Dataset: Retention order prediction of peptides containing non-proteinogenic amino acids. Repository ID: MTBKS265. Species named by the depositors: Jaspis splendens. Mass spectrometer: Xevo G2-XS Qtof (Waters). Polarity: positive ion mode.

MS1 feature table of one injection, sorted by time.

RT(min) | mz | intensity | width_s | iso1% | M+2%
3.47 | 158.003 | 3.2e2 | 1 | - | -
3.47 | 96.958 | 5.9e2 | 1 | - | -
3.48 | 130.966 | 3.9e2 | 1 | - | -
3.49 | 113.964 | 4.4e2 | 1 | - | -
3.49 | 128.949 | 4.0e2 | 1 | - | -
3.50 | 332.185 | 3.6e2 | 1 | - | -
3.50 | 221.085 | 2.8e2 | 1 | - | -
3.50 | 128.954 | 2.7e2 | 1 | - | -
3.50 | 89.505 | 2.8e2 | 1 | - | -
3.52 | 174.068 | 3.7e2 | 1 | - | -
3.53 | 141.964 | 3.0e2 | 1 | - | -
3.53 | 221.085 | 2.6e2 | 1 | - | -
3.54 | 113.960 | 3.0e2 | 2 | - | -
3.54 | 141.959 | 5.6e2 | 3 | - | -
3.55 | 174.065 | 3.5e2 | 4 | - | -
3.55 | 186.964 | 3.2e2 | 1 | - | -
3.55 | 116.105 | 3.1e2 | 1 | - | -
3.55 | 202.059 | 3.5e2 | 1 | - | -
3.55 | 128.953 | 3.4e2 | 1 | - | -
3.55 | 145.930 | 3.3e2 | 1 | - | -
3.55 | 176.078 | 2.7e2 | 1 | - | -
3.56 | 128.949 | 3.1e2 | 7 | - | -
3.56 | 146.057 | 3.0e2 | 1 | - | -
3.56 | 221.082 | 2.6e2 | 2 | - | -
3.56 | 113.962 | 3.8e2 | 2 | - | -
3.56 | 330.173 | 6.1e2 | 1 | - | -
3.56 | 141.964 | 4.0e2 | 1 | - | -
3.58 | 202.061 | 3.4e2 | 1 | - | -
3.58 | 136.990 | 3.1e2 | 1 | - | -
3.59 | 149.021 | 3.3e2 | 1 | - | -
3.59 | 96.958 | 3.6e2 | 2 | - | -
3.60 | 407.956 | 6.0e2 | 3 | - | -
3.60 | 330.168 | 4.8e2 | 2 | - | -
3.60 | 178.023 | 3.2e2 | 4 | - | -
3.60 | 158.007 | 3.7e2 | 1 | - | -
3.60 | 151.043 | 3.0e2 | 1 | - | -
3.60 | 186.954 | 5.0e2 | 2 | - | -
3.61 | 116.106 | 2.9e2 | 3 | - | -
3.61 | 157.998 | 2.8e2 | 1 | - | -
3.61 | 330.173 | 5.4e2 | 1 | - | -
3.61 | 221.082 | 2.6e2 | 1 | - | -
3.63 | 141.960 | 4.2e2 | 4 | - | -
3.63 | 149.021 | 2.6e2 | 3 | - | -
3.64 | 195.030 | 5.0e2 | 1 | - | -
3.64 | 177.019 | 6.3e2 | 2 | - | -
3.67 | 145.928 | 3.5e2 | 3 | - | -
3.67 | 96.964 | 4.6e2 | 3 | - | -
3.68 | 113.965 | 4.1e2 | 2 | - | -
3.68 | 128.951 | 4.7e2 | 1 | - | -
3.68 | 116.106 | 2.9e2 | 1 | - | -
3.68 | 96.960 | 6.3e2 | 1 | - | -
3.69 | 330.166 | 3.9e2 | 1 | - | -
3.71 | 96.964 | 4.4e2 | 1 | - | -
3.71 | 116.106 | 3.3e2 | 1 | - | -
3.71 | 221.083 | 2.9e2 | 2 | - | -
3.71 | 141.956 | 5.4e2 | 2 | - | -
3.71 | 90.509 | 3.2e2 | 1 | - | -
3.71 | 113.970 | 2.6e2 | 0 | - | -
3.72 | 128.951 | 3.6e2 | 1 | - | -
3.73 | 221.080 | 3.5e2 | 1 | - | -
3.73 | 179.028 | 2.7e2 | 2 | - | -
3.73 | 141.954 | 3.7e2 | 1 | - | -
3.73 | 89.506 | 3.0e2 | 2 | - | -
3.73 | 98.515 | 4.5e2 | 0 | - | -
3.75 | 145.931 | 3.0e2 | 1 | - | -
3.75 | 128.953 | 2.9e2 | 2 | - | -
3.75 | 186.958 | 5.8e2 | 1 | - | -
3.75 | 113.960 | 3.2e2 | 1 | - | -
3.76 | 221.084 | 2.7e2 | 2 | - | -
3.76 | 99.513 | 3.0e2 | 1 | - | -
3.77 | 102.089 | 2.7e2 | 1 | - | -
3.77 | 145.928 | 2.6e2 | 1 | - | -
3.78 | 90.506 | 4.7e2 | 1 | - | -
3.78 | 128.948 | 3.7e2 | 2 | - | -
3.79 | 116.106 | 2.6e2 | 2 | - | -
3.79 | 145.927 | 2.7e2 | 1 | - | -
3.79 | 158.002 | 3.4e2 | 1 | - | -
3.80 | 89.508 | 2.7e2 | 1 | - | -
3.81 | 96.959 | 4.9e2 | 2 | - | -
3.81 | 96.964 | 5.8e2 | 0 | - | -
3.81 | 89.508 | 3.2e2 | 1 | - | -
3.82 | 330.170 | 2.9e2 | 2 | - | -
3.83 | 130.965 | 3.4e2 | 1 | - | -
3.84 | 130.970 | 2.6e2 | 3 | - | -
3.85 | 113.963 | 4.8e2 | 1 | - | -
3.85 | 145.927 | 3.1e2 | 2 | - | -
3.85 | 158.002 | 3.0e2 | 1 | - | -
3.86 | 221.083 | 3.2e2 | 2 | - | -
3.87 | 145.930 | 3.0e2 | 3 | - | -
3.87 | 128.948 | 3.0e2 | 2 | - | -
3.87 | 96.959 | 5.4e2 | 3 | - | -
3.87 | 141.956 | 4.2e2 | 1 | - | -
3.87 | 130.967 | 3.5e2 | 1 | - | -
3.89 | 128.946 | 3.3e2 | 1 | - | -
3.89 | 116.111 | 3.0e2 | 1 | - | -
3.89 | 130.973 | 2.6e2 | 1 | - | -
3.89 | 96.964 | 3.6e2 | 1 | - | -
3.89 | 116.105 | 3.3e2 | 2 | - | -
3.89 | 416.117 | 2.8e2 | 1 | - | -
3.90 | 186.955 | 5.4e2 | 2 | - | -
